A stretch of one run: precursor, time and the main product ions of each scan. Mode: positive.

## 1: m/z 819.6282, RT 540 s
Dominant (20-100%): 647.460, 819.628, 699.494, 757.649, 699.597
Intermediate (5-20%): 601.517, 757.554, 579.532
Minor (0-5%): 441.291, 758.079

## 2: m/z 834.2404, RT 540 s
Dominant (20-100%): 819.628, 834.241, 647.463
Intermediate (5-20%): 699.500, 184.074, 757.655, 699.597
Minor (0-5%): 355.070, 601.517, 579.533

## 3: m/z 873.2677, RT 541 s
Dominant (20-100%): 819.618, 834.602, 834.237, 873.261, 647.457
Intermediate (5-20%): 184.073, 757.646, 699.491, 355.071, 699.585

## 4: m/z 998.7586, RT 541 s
Dominant (20-100%): 998.759, 834.600, 819.625, 834.247, 873.272
Intermediate (5-20%): 647.459
Minor (0-5%): 699.502, 699.603, 184.073, 757.652

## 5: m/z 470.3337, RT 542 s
Dominant (20-100%): 470.336, 338.337, 338.212, 269.230, 177.160, 59.050, 269.213, 203.128, 145.104, 268.978

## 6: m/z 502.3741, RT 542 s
Dominant (20-100%): 338.215, 338.338, 269.222, 470.351, 485.370, 470.329, 502.381, 88.113, 470.244, 453.298

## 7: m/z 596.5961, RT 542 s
Dominant (20-100%): 596.596, 502.382, 470.329, 338.213, 453.305
Intermediate (5-20%): 269.224, 338.341, 502.322, 359.212, 312.330

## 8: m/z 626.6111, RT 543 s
Dominant (20-100%): 596.601, 626.619
Intermediate (5-20%): 470.331, 338.344, 502.365, 312.328, 311.299, 338.224, 470.248, 609.508

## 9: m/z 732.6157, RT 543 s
Dominant (20-100%): 666.603, 626.615, 596.596
Intermediate (5-20%): 626.532, 661.638, 661.598, 184.074, 360.348, 346.339
Minor (0-5%): 666.688

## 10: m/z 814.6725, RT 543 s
Dominant (20-100%): 762.598, 184.073
Intermediate (5-20%): 626.617, 666.605, 814.678, 732.558
Minor (0-5%): 732.610, 596.597, 197.078, 762.497

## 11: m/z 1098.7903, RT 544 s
Dominant (20-100%): 1098.791, 1024.776
Intermediate (5-20%): 1002.789, 1039.716, 762.602
Minor (0-5%): 1060.836, 965.701, 915.724, 841.700, 666.600

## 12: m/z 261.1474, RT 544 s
Dominant (20-100%): 158.012, 98.973, 177.009, 196.022, 59.062, 98.977, 116.986, 243.121, 195.010, 99.980

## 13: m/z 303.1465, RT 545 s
Dominant (20-100%): 303.147
Intermediate (5-20%): 261.122, 261.104, 176.018, 177.041, 261.196, 195.018, 261.141, 196.022
Minor (0-5%): 219.066

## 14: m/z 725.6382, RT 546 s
Dominant (20-100%): 684.614, 301.141, 579.533, 467.409, 411.349, 439.378
Intermediate (5-20%): 383.317, 523.469, 413.269, 579.294

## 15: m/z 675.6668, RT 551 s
Dominant (20-100%): 640.628, 360.351, 642.474, 641.694, 642.883, 642.086, 642.670
Intermediate (5-20%): 638.593, 675.666, 642.301

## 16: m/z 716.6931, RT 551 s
Dominant (20-100%): 716.692, 696.596, 59.063
Intermediate (5-20%): 640.628
Minor (0-5%): 581.543

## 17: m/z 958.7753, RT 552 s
Dominant (20-100%): 680.621, 958.774, 301.141
Intermediate (5-20%): 716.693, 696.594

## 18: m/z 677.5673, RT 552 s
Dominant (20-100%): 642.634, 361.356
Intermediate (5-20%): 362.359, 360.352, 641.633, 640.624, 644.293, 660.646
Minor (0-5%): 644.677, 644.096

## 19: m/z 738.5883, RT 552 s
Dominant (20-100%): 679.616, 644.641, 642.634
Intermediate (5-20%): 738.579
Minor (0-5%): 362.357, 363.361, 680.615

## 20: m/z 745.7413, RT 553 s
Dominant (20-100%): 679.614, 644.637, 642.635
Intermediate (5-20%): 88.112, 738.583, 745.734
Minor (0-5%): 680.632, 362.359

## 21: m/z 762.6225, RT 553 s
Dominant (20-100%): 680.621, 762.611, 679.615
Intermediate (5-20%): 644.639, 642.631, 184.071, 745.731, 738.583, 702.607

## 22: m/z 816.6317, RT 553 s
Dominant (20-100%): 680.622, 762.609, 756.605, 679.616
Intermediate (5-20%): 696.581, 184.072, 644.644, 702.608, 642.637
Minor (0-5%): 745.729

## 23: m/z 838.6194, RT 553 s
Dominant (20-100%): 680.618, 756.605, 778.590, 838.619, 762.607, 696.587, 679.618
Intermediate (5-20%): 653.547, 816.642, 419.244

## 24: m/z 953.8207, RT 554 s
Dominant (20-100%): 640.628, 279.159, 778.589, 675.665, 838.611
Intermediate (5-20%): 756.607, 953.811, 680.623, 205.085, 360.351

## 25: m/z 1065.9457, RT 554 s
Dominant (20-100%): 640.629, 391.284, 675.666, 1065.943
Intermediate (5-20%): 279.159, 149.023, 953.798, 360.352, 778.587
Minor (0-5%): 838.617

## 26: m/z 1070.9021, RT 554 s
Dominant (20-100%): 413.266, 1070.899, 680.621, 640.629, 391.284, 675.665, 1065.948
Minor (0-5%): 279.160, 149.021, 360.354

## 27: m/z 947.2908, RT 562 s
Dominant (20-100%): 947.286, 906.261
Intermediate (5-20%): 429.091
Minor (0-5%): 355.071, 59.062, 906.824, 906.686, 359.030

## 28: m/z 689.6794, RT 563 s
Dominant (20-100%): 654.639
Intermediate (5-20%): 689.677, 374.369, 360.350

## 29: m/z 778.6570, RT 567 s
Dominant (20-100%): 721.483, 778.654, 743.615
Intermediate (5-20%): 478.390, 761.636, 491.340, 271.048
Minor (0-5%): 580.540, 451.221, 507.333

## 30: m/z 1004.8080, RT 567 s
Dominant (20-100%): 1004.809
Intermediate (5-20%): 778.656, 743.621, 721.488, 184.073
Minor (0-5%): 761.633, 491.341, 478.387, 271.047, 507.335

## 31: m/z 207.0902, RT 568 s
Dominant (20-100%): 132.137, 130.159
Intermediate (5-20%): 160.964, 165.965, 121.978
Minor (0-5%): 132.161, 183.988, 151.027, 65.929

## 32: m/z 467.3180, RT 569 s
Dominant (20-100%): 380.275, 149.026, 464.377, 317.196, 317.111, 151.024
Intermediate (5-20%): 279.151, 150.023, 175.140, 464.298

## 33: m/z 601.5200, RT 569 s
Dominant (20-100%): 601.518, 380.280
Intermediate (5-20%): 464.366, 207.089, 149.019, 317.109, 467.327, 205.077
Minor (0-5%): 279.088, 123.117

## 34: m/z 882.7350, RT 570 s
Dominant (20-100%): 579.534
Intermediate (5-20%): 694.543, 833.594, 882.736, 601.523, 197.080, 833.560
Minor (0-5%): 833.661, 694.703

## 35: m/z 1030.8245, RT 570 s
Dominant (20-100%): 1030.825, 579.535
Intermediate (5-20%): 882.731, 833.585, 184.073, 694.539
Minor (0-5%): 197.078, 601.524, 882.516, 882.603

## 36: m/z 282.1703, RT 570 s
Dominant (20-100%): 151.029, 150.025, 152.030, 282.173, 208.089, 149.023, 59.056
Intermediate (5-20%): 180.982, 265.155, 122.033

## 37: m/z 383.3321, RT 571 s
Dominant (20-100%): 301.142, 383.333
Intermediate (5-20%): 303.149

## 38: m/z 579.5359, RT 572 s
Dominant (20-100%): 301.141, 579.536
Intermediate (5-20%): 383.330

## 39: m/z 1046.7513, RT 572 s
Dominant (20-100%): 413.266, 1046.759, 734.570, 803.542
Intermediate (5-20%): 184.072, 579.536, 743.462, 803.688, 301.139
Minor (0-5%): 803.740

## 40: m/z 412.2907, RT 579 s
Dominant (20-100%): 384.333, 367.268, 352.360, 380.280, 302.140, 352.243, 395.266
Intermediate (5-20%): 175.130, 59.051, 233.179

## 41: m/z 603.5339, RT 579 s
Dominant (20-100%): 603.532, 449.336
Intermediate (5-20%): 384.336, 380.276, 352.357, 412.297, 395.263, 367.268, 302.142
Minor (0-5%): 384.299

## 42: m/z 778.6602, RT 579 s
Dominant (20-100%): 603.532, 778.660, 743.615, 449.340
Intermediate (5-20%): 761.626, 491.339, 384.334, 507.439, 367.269, 352.354

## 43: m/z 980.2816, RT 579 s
Dominant (20-100%): 980.278, 603.531, 778.671, 743.622
Intermediate (5-20%): 449.338, 491.337, 429.088, 761.641, 503.112, 299.060

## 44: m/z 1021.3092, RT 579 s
Dominant (20-100%): 1021.308, 980.279, 778.666, 603.534
Intermediate (5-20%): 743.623, 429.089, 503.105, 761.630, 59.062, 299.060

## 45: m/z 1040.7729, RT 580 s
Dominant (20-100%): 1040.771, 1021.303, 1021.727, 980.270, 695.502
Intermediate (5-20%): 778.673
Minor (0-5%): 603.540, 743.625, 1021.859, 385.275

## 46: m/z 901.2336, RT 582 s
Dominant (20-100%): 734.570, 301.141, 901.238, 184.072
Intermediate (5-20%): 579.534, 579.297
Minor (0-5%): 596.772, 612.879, 597.774, 734.760

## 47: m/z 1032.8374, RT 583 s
Dominant (20-100%): 1032.842, 734.567, 901.238
Intermediate (5-20%): 184.074, 301.139
Minor (0-5%): 596.774, 612.888, 579.534, 901.760, 597.777

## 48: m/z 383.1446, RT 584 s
Dominant (20-100%): 301.141, 324.327
Intermediate (5-20%): 324.217, 307.208, 383.146
Minor (0-5%): 289.199, 324.242, 309.229

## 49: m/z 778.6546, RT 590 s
Dominant (20-100%): 778.661, 743.624, 761.637, 491.342
Intermediate (5-20%): 235.169, 271.050, 507.337, 255.054, 479.304, 239.059

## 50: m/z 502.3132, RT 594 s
Dominant (20-100%): 149.023, 352.357, 352.242
Intermediate (5-20%): 485.346, 205.010, 502.316, 352.262, 88.112, 181.974, 233.175

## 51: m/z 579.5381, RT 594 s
Dominant (20-100%): 301.141, 579.535
Intermediate (5-20%): 352.359
Minor (0-5%): 352.247, 149.022

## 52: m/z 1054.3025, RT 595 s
Dominant (20-100%): 968.776, 623.505, 1054.303
Intermediate (5-20%): 695.504, 951.752
Minor (0-5%): 355.066, 313.274, 311.239

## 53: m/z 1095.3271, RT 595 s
Dominant (20-100%): 968.774, 1054.302, 623.505, 1095.326
Intermediate (5-20%): 695.505, 355.072
Minor (0-5%): 429.089, 951.761, 503.107, 299.065

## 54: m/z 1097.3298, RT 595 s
Dominant (20-100%): 968.775, 1097.323, 1054.307, 1095.335, 623.502
Intermediate (5-20%): 695.503, 59.062
Minor (0-5%): 355.070, 951.761, 503.110

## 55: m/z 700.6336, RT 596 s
Dominant (20-100%): 425.313, 683.605, 442.336, 602.517, 700.633, 413.306, 580.537, 143.015
Intermediate (5-20%): 233.177, 442.260

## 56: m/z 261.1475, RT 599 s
Dominant (20-100%): 201.064, 177.043, 98.976, 159.013, 242.971, 178.044, 140.001, 195.052, 196.060, 243.127

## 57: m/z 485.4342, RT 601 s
Dominant (20-100%): 59.062, 468.323, 485.436, 301.140
Intermediate (5-20%): 101.058, 181.132, 177.111, 71.064, 282.958
Minor (0-5%): 133.148

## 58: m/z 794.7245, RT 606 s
Dominant (20-100%): 794.727
Intermediate (5-20%): 523.476, 521.466, 551.491, 549.498, 551.511, 132.136, 577.512, 777.788, 521.449

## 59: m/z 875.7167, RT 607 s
Dominant (20-100%): 825.699, 875.716, 820.741
Intermediate (5-20%): 549.490, 547.473, 794.735, 521.460, 523.473, 591.585, 575.507

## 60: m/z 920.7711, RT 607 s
Dominant (20-100%): 875.713, 920.777, 825.688, 820.740
Intermediate (5-20%): 875.858, 575.505, 549.492, 591.579, 599.508
Minor (0-5%): 794.723

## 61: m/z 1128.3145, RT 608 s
Dominant (20-100%): 1128.322, 925.735
Intermediate (5-20%): 920.768, 429.087, 355.070, 926.322, 875.714
Minor (0-5%): 503.108, 825.694, 299.062

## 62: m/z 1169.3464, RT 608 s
Dominant (20-100%): 1128.325, 1169.353
Intermediate (5-20%): 925.742, 429.090, 355.070
Minor (0-5%): 920.776, 891.257, 503.107, 926.316, 1129.322

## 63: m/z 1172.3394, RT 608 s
Dominant (20-100%): 1169.344, 1128.323, 1172.347
Intermediate (5-20%): 925.728, 1169.906
Minor (0-5%): 891.269, 920.787, 59.062, 429.095, 891.238

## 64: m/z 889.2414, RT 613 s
Dominant (20-100%): 808.741, 889.245, 537.489
Intermediate (5-20%): 535.474, 549.490, 808.586, 563.509, 551.506
Minor (0-5%): 523.474, 509.459

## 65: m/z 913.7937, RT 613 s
Dominant (20-100%): 913.799, 889.246, 808.747, 889.738
Intermediate (5-20%): 609.862, 613.893, 608.860
Minor (0-5%): 537.486, 535.465, 889.562

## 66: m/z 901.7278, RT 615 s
Dominant (20-100%): 901.726, 597.863
Intermediate (5-20%): 613.892, 896.774, 551.504
Minor (0-5%): 596.856, 623.504, 645.485, 598.866, 612.884

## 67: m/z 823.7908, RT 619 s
Dominant (20-100%): 549.490, 551.505, 550.492, 552.507, 523.473
Intermediate (5-20%): 577.521, 578.521, 524.477
Minor (0-5%): 563.505, 313.273

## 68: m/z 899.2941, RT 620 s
Dominant (20-100%): 848.774, 575.506, 551.505, 577.521, 549.487
Intermediate (5-20%): 578.523, 626.521, 882.766, 625.520
Minor (0-5%): 600.507

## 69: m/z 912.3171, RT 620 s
Dominant (20-100%): 912.320, 899.795, 608.861
Intermediate (5-20%): 607.855, 609.868, 611.879, 610.877, 848.771, 612.883, 578.520

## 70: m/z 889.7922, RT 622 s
Dominant (20-100%): 874.787, 575.504, 601.520, 577.520
Intermediate (5-20%): 603.535, 889.794, 857.761
Minor (0-5%): 551.507

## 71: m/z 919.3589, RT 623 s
Dominant (20-100%): 614.894, 613.891, 919.353, 615.904
Intermediate (5-20%): 612.889, 616.524, 616.897, 916.425
Minor (0-5%): 616.326

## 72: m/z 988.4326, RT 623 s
Dominant (20-100%): 988.428
Intermediate (5-20%): 958.375, 88.113
Minor (0-5%): 985.276, 612.882, 89.116, 89.072

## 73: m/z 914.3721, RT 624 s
Dominant (20-100%): 610.872, 609.865, 611.877, 612.885, 613.891
Intermediate (5-20%): 900.805, 608.861, 601.522
Minor (0-5%): 603.537, 911.411

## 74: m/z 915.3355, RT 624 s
Dominant (20-100%): 915.334, 610.872, 611.878, 612.884, 613.892, 609.868
Minor (0-5%): 614.896, 912.412, 608.862

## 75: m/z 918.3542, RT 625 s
Dominant (20-100%): 613.891, 918.352, 614.897, 612.884
Intermediate (5-20%): 615.895, 615.522, 611.925
Minor (0-5%): 915.427

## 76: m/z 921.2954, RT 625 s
Dominant (20-100%): 921.305, 613.892
Intermediate (5-20%): 614.897, 615.899, 616.902, 612.886
Minor (0-5%): 918.354, 611.890, 632.850, 633.860

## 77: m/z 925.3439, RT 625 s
Dominant (20-100%): 921.300
Intermediate (5-20%): 615.900, 616.903, 580.538, 614.898
Minor (0-5%): 579.536, 613.889

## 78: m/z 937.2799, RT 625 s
Dominant (20-100%): 925.320, 937.271, 925.810
Intermediate (5-20%): 921.300, 580.539
Minor (0-5%): 579.535

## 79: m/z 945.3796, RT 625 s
Dominant (20-100%): 925.317, 937.272
Intermediate (5-20%): 925.809, 921.298, 945.381
Minor (0-5%): 580.539

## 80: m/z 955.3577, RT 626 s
Dominant (20-100%): 955.356, 925.313, 937.274, 952.340, 945.737, 952.822
Intermediate (5-20%): 925.807, 59.062, 921.303, 945.370

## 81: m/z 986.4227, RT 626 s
Dominant (20-100%): 955.357, 986.410, 955.776, 925.314, 937.268
Intermediate (5-20%): 952.825, 945.738, 952.338, 88.112, 945.373

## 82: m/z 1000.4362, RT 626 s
Dominant (20-100%): 986.418, 955.352, 955.776, 925.319, 937.272, 1000.428
Intermediate (5-20%): 952.340, 952.820, 945.737, 655.557

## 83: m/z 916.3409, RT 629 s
Dominant (20-100%): 916.341, 611.880, 612.887
Intermediate (5-20%): 613.892, 610.874
Minor (0-5%): 614.894, 913.419

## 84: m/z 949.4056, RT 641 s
Dominant (20-100%): 869.757, 949.403, 864.800
Intermediate (5-20%): 644.942, 645.951, 612.883
Minor (0-5%): 613.889, 591.543, 869.554, 565.520

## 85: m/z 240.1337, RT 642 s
Dominant (20-100%): 127.086, 240.132
Intermediate (5-20%): 198.989, 164.080, 59.057, 84.084, 153.098, 85.039, 175.984
Minor (0-5%): 97.002

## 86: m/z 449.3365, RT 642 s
Dominant (20-100%): 413.266, 301.141, 59.062
Intermediate (5-20%): 383.331, 449.337

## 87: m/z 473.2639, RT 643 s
Dominant (20-100%): 413.266, 301.140
Intermediate (5-20%): 449.336, 383.331, 473.265, 59.062
Minor (0-5%): 449.375

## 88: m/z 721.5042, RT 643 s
Dominant (20-100%): 413.266, 301.141
Intermediate (5-20%): 449.342, 473.265, 383.337
Minor (0-5%): 451.222, 473.334, 59.063, 580.538, 383.241

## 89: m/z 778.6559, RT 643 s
Dominant (20-100%): 413.264, 721.482, 301.144
Intermediate (5-20%): 473.269, 743.611, 383.329, 449.333
Minor (0-5%): 704.728, 721.563, 580.535

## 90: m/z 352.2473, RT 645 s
Dominant (20-100%): 74.098, 149.023, 352.244
Minor (0-5%): 261.131, 261.113, 198.992, 87.045, 209.077, 181.044, 201.056

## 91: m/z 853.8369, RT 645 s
Dominant (20-100%): 580.539, 552.508, 579.534, 551.504, 734.570
Intermediate (5-20%): 369.350, 566.521
Minor (0-5%): 565.519, 184.073

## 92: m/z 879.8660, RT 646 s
Dominant (20-100%): 577.520, 579.536, 605.551, 578.523, 580.538, 606.555
Intermediate (5-20%): 551.501, 552.505
Minor (0-5%): 862.797, 607.566

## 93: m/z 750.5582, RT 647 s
Dominant (20-100%): 750.557, 500.380
Intermediate (5-20%): 483.348, 88.113, 285.167
Minor (0-5%): 733.729, 175.132, 233.176, 303.178, 173.043

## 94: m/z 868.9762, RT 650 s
Dominant (20-100%): 580.536, 581.539, 579.533
Minor (0-5%): 866.053, 253.251, 254.255, 583.118, 578.691

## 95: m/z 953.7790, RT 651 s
Dominant (20-100%): 936.898, 871.773, 953.780
Intermediate (5-20%): 908.851
Minor (0-5%): 936.807

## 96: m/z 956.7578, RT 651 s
Dominant (20-100%): 871.774, 956.750, 953.779, 936.893
Minor (0-5%): 874.779, 601.516

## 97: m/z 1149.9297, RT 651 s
Dominant (20-100%): 871.774, 1149.928
Intermediate (5-20%): 956.754, 953.778
Minor (0-5%): 936.897, 301.141, 956.872

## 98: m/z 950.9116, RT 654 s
Dominant (20-100%): 937.885, 950.908
Intermediate (5-20%): 579.534
Minor (0-5%): 871.775, 102.127

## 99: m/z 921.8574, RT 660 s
Dominant (20-100%): 885.792
Intermediate (5-20%): 921.867

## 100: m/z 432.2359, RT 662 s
Dominant (20-100%): 383.331, 301.141, 415.211, 119.085
Intermediate (5-20%): 135.079, 154.120, 432.235
Minor (0-5%): 383.141, 281.134, 383.225

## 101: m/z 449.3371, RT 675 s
Dominant (20-100%): 413.267, 59.063
Intermediate (5-20%): 449.339, 149.021, 391.285, 301.142

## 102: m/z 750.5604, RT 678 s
Dominant (20-100%): 750.555, 429.373
Intermediate (5-20%): 429.241, 165.090
Minor (0-5%): 88.112, 429.314, 411.362, 163.112

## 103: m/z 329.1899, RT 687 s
Dominant (20-100%): 329.193, 149.023
Intermediate (5-20%): 309.226, 174.994, 226.993, 309.124, 252.997, 98.984
Minor (0-5%): 309.150, 309.190

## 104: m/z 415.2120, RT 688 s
Dominant (20-100%): 329.192, 119.085, 329.158
Intermediate (5-20%): 309.223, 329.237, 226.996, 329.006, 328.946, 303.148, 174.987

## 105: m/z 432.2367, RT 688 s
Dominant (20-100%): 415.268, 415.212, 119.085, 329.193, 135.080
Intermediate (5-20%): 154.120, 329.158, 281.136
Minor (0-5%): 415.106, 295.124

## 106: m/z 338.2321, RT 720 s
Dominant (20-100%): 59.062, 60.083
Intermediate (5-20%): 60.065, 321.192, 101.059, 149.023, 279.161, 293.196, 321.312
Minor (0-5%): 88.113

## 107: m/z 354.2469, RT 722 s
Dominant (20-100%): 337.225, 59.051, 309.227, 175.134, 87.045
Intermediate (5-20%): 74.098, 88.113, 103.076, 271.105, 210.998

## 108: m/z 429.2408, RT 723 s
Dominant (20-100%): 429.241, 412.290, 395.266
Intermediate (5-20%): 371.161, 337.220, 354.247, 367.271, 412.204, 175.133
Minor (0-5%): 203.123

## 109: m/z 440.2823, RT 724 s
Dominant (20-100%): 429.238, 412.292, 395.264
Intermediate (5-20%): 429.319, 198.990, 423.258, 371.159, 203.126, 231.158, 87.045

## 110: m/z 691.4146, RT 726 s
Dominant (20-100%): 413.267, 301.141, 691.420
Intermediate (5-20%): 663.456
Minor (0-5%): 680.623, 607.394, 680.487

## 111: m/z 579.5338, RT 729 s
Dominant (20-100%): 301.141
Intermediate (5-20%): 579.534

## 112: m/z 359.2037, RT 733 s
Dominant (20-100%): 359.204, 301.140
Intermediate (5-20%): 342.096, 313.198
Minor (0-5%): 255.159, 341.301, 341.216, 142.968, 177.126, 316.965

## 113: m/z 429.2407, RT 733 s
Dominant (20-100%): 359.205, 429.239
Intermediate (5-20%): 301.142, 371.160, 342.098, 313.196
Minor (0-5%): 255.158, 165.091

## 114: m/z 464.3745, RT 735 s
Dominant (20-100%): 464.373, 74.097
Intermediate (5-20%): 447.125, 429.096
Minor (0-5%): 391.289, 88.113, 186.160, 223.064, 149.024, 359.027

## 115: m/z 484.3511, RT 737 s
Dominant (20-100%): 484.347, 464.374, 467.321
Intermediate (5-20%): 464.312
Minor (0-5%): 101.059, 464.253, 217.142, 175.131, 464.284, 301.143

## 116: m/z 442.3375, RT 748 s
Dominant (20-100%): 442.336, 425.311, 371.164, 371.202
Intermediate (5-20%): 175.132, 371.248, 59.051, 371.315, 357.146, 233.173

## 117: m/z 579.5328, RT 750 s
Dominant (20-100%): 301.141
Intermediate (5-20%): 579.536

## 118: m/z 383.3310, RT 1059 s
Dominant (20-100%): 149.023, 383.332
Intermediate (5-20%): 205.086, 279.161
Minor (0-5%): 219.058, 157.101, 279.095, 121.027, 209.081

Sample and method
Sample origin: Mus musculus
Sample: method: QTOF positive mode; sex: female; material: retinal tissue; genotype: ABCA1/ABCG1 double knockout, macrophage specific (LysM Cre); time: 1 year old
Data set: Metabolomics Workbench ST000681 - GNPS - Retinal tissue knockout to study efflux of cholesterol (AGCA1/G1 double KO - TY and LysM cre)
